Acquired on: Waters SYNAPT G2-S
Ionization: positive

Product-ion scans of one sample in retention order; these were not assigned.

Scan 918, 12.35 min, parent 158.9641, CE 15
mz,intensity
100.078,68
129.044,100

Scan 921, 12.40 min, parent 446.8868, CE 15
mz,intensity
107.037,76
136.942,94
174.941,45
176.932,58
186.917,97
215.022,51
287.123,45
340.085,42
356.940,85
389.192,100

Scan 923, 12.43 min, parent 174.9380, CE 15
mz,intensity
109.010,43
109.075,100
119.059,41
121.140,35
132.082,26
135.011,71
135.094,65
136.025,35
136.083,26
136.113,52
137.093,45
137.164,37
144.079,51
144.084,58
148.114,54
149.113,30
159.107,32
160.077,48
160.086,44
164.042,53
164.047,95

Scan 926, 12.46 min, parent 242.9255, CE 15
mz,intensity
122.082,43
131.061,36
132.081,48
162.102,36
165.133,52
170.826,66
171.063,43
174.104,50
185.107,45
186.055,100
202.134,43
204.169,34
212.794,36
213.854,52
215.125,55
216.128,43

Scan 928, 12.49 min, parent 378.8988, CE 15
mz,intensity
106.951,61
115.074,61
160.900,61
161.015,55
186.916,64
225.114,74
228.174,81
267.061,100
269.130,77
321.198,68
368.910,55

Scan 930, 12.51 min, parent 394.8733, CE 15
mz,intensity
129.011,54
136.853,52
144.101,100
155.139,62
185.847,51
194.875,52
197.856,67
203.914,48
220.971,64
241.099,48
249.025,48
267.711,64
276.185,49
290.301,56
293.756,56
296.826,52
322.259,80
325.231,95
334.199,66
336.259,54
343.412,67
354.294,57
359.948,48
362.002,49
364.652,67
378.075,49
379.841,56
388.765,57

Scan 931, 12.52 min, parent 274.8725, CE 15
mz,intensity
117.070,37
119.048,27
133.022,21
135.093,28
148.115,16
154.080,47
163.101,27
175.135,25
177.013,14
179.149,19
180.080,18
181.091,18
183.035,32
186.071,14
186.104,18
201.047,100
213.257,13
217.104,19
218.796,39
219.152,15
230.073,20
231.165,12
232.988,18

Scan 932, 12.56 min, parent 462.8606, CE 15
mz,intensity
101.071,93
122.926,92
124.925,100
308.884,82
417.170,57

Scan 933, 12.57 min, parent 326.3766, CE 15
mz,intensity
100.940,27
133.080,21
154.078,17
174.866,11
186.222,7
186.916,10
201.052,14
215.105,16
268.263,15
271.152,49
274.217,8
284.151,10
326.381,100

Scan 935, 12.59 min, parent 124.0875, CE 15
mz,intensity
102.894,95
103.966,98
106.876,80
107.086,100
124.091,80

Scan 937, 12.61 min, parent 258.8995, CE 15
mz,intensity
119.057,100
121.077,31
121.896,63
148.115,31
158.085,65
172.100,54
179.115,31
200.093,58
201.097,46
202.097,75
241.117,29
245.012,54
257.100,65

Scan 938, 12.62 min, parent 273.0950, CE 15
mz,intensity
130.064,81
131.073,100
157.064,62
161.078,84
174.092,90
175.101,81
180.077,75
185.107,59
188.080,56
198.114,50
200.084,66
214.164,97
229.116,81
229.134,59
230.139,59
232.086,62
232.150,47
256.301,47
273.095,72

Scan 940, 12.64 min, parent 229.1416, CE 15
mz,intensity
113.962,79
115.090,48
119.858,40
121.019,44
125.839,60
126.971,46
130.921,100
136.850,63
143.829,37
146.070,42
146.083,37
148.086,44
149.069,52
153.039,46
155.812,37
172.995,44
173.951,60
174.100,98
174.130,46
175.925,37
179.815,44
189.967,50
193.220,37
205.797,56
207.217,37
210.887,42
227.251,50
229.139,44

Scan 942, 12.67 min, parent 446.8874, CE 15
mz,intensity
106.947,60
106.951,18
108.951,40
142.948,38
154.057,38
160.968,42
174.937,34
253.043,42
276.795,40
284.077,30
351.125,62
365.288,38
391.228,26
394.814,36
395.395,51
400.175,28
401.231,38
401.928,34
409.174,60
413.901,100
435.534,70
438.410,26
442.473,28

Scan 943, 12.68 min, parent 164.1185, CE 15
mz,intensity
109.065,88
109.077,29
122.061,38
123.095,100
124.087,46
132.055,40
133.072,40
136.090,29
148.084,63
150.024,67

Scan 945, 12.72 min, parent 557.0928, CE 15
mz,intensity
106.121,11
158.962,9
171.927,9
187.146,9
193.025,9
240.044,11
256.816,12
258.102,13
286.954,9
291.175,14
294.344,16
315.737,9
318.297,10
320.679,9
328.843,11
341.722,10
368.290,11
393.397,10
415.099,8
457.198,9
474.056,8
505.730,9
510.202,11
513.290,9
517.560,9
537.376,14
550.334,12
557.091,100

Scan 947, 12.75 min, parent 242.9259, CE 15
mz,intensity
124.085,44
147.072,67
148.075,92
156.085,53
160.087,100
162.102,58
172.085,64
172.111,72
173.096,46
174.075,61
177.102,81
179.942,56
186.092,83
193.092,44
214.092,83
229.862,47
230.096,61
237.141,64

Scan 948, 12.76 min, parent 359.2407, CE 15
mz,intensity
123.071,14
170.094,18
194.092,21
217.110,12
303.684,10
326.959,14
328.960,26
345.211,11
356.868,10
359.236,100

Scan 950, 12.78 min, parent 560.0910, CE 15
mz,intensity
119.925,46
122.923,54
136.993,59
160.037,72
200.195,49
244.156,55
245.826,78
289.137,53
296.290,79
297.928,46
298.713,49
305.150,51
305.232,46
312.165,51
316.822,55
319.884,53
341.314,63
392.229,74
411.053,47
439.351,100
442.926,50
452.138,85
470.693,50
471.437,59
478.858,70
525.383,55
537.562,55
560.090,91

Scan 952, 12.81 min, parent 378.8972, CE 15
mz,intensity
143.086,44
154.824,40
163.125,39
173.017,67
178.856,100
233.086,60
279.093,33
335.345,74
337.146,77
362.147,33

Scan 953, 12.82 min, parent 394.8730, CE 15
mz,intensity
122.928,64
143.066,53
147.066,83
226.127,92
244.173,81
262.155,100
281.124,72
308.112,53
334.753,39
367.744,42

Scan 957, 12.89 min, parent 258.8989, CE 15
mz,intensity
120.139,100
133.074,47
133.100,53
136.099,26
136.182,25
156.079,28
162.102,67
176.086,30
188.080,40
202.120,49

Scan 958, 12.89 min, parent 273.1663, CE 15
mz,intensity
109.064,59
122.072,59
140.050,100
143.084,47
157.079,75
174.103,47
192.148,75
234.132,62
246.168,44
273.164,66

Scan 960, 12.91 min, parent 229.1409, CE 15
mz,intensity
101.048,57
104.923,33
109.960,43
122.159,43
123.091,78
128.863,55
128.948,48
131.063,100
132.118,33
132.889,57
138.953,38
139.086,41
141.079,36
148.086,64
151.004,62
156.055,32
159.979,48
160.085,48
161.123,41
168.112,64
176.898,36
181.002,43
184.182,45
187.122,67
197.987,45
203.767,34
205.046,41
213.135,59

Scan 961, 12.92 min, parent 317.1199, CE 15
mz,intensity
116.156,24
161.969,41
175.126,41
206.166,28
211.116,34
234.829,26
246.285,26
249.234,31
256.286,36
298.115,100
312.032,28
317.117,97

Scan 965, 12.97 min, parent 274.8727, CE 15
mz,intensity
119.913,24
129.076,36
131.994,30
132.992,24
134.044,21
147.106,18
149.026,19
149.881,27
156.117,31
159.069,34
159.202,27
159.834,29
166.965,26
169.922,20
177.006,29
192.814,31
200.013,22
201.048,100
204.117,23
204.189,21
207.000,20
211.966,23
228.847,19
230.272,28
242.925,21
255.028,22
258.997,22
265.848,26

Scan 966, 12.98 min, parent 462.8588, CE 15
mz,intensity
106.950,100
118.148,40
142.940,69
155.960,38
174.942,42
176.965,58
196.931,35
219.760,29
224.005,38
232.189,31
251.151,81
282.320,38
288.941,35
296.767,31
307.759,58
315.677,46
317.969,42
344.084,42
357.336,42
363.813,33
376.380,85
393.694,35
412.340,79
425.404,33
432.350,56
432.502,38
432.790,90
448.815,46

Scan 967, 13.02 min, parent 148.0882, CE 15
mz,intensity
109.077,42
110.088,100
123.071,51
130.029,35
133.079,48
137.094,19
148.091,89

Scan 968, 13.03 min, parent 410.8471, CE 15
mz,intensity
122.925,100
124.921,58
301.142,53
308.170,53
371.159,53
392.242,74

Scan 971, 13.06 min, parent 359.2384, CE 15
mz,intensity
114.853,5
119.090,5
122.920,7
129.173,4
208.037,3
211.067,7
214.100,4
221.235,4
246.993,7
263.863,6
268.804,4
268.907,4
279.694,4
324.256,3
325.075,3
328.968,4
341.107,5
359.241,100
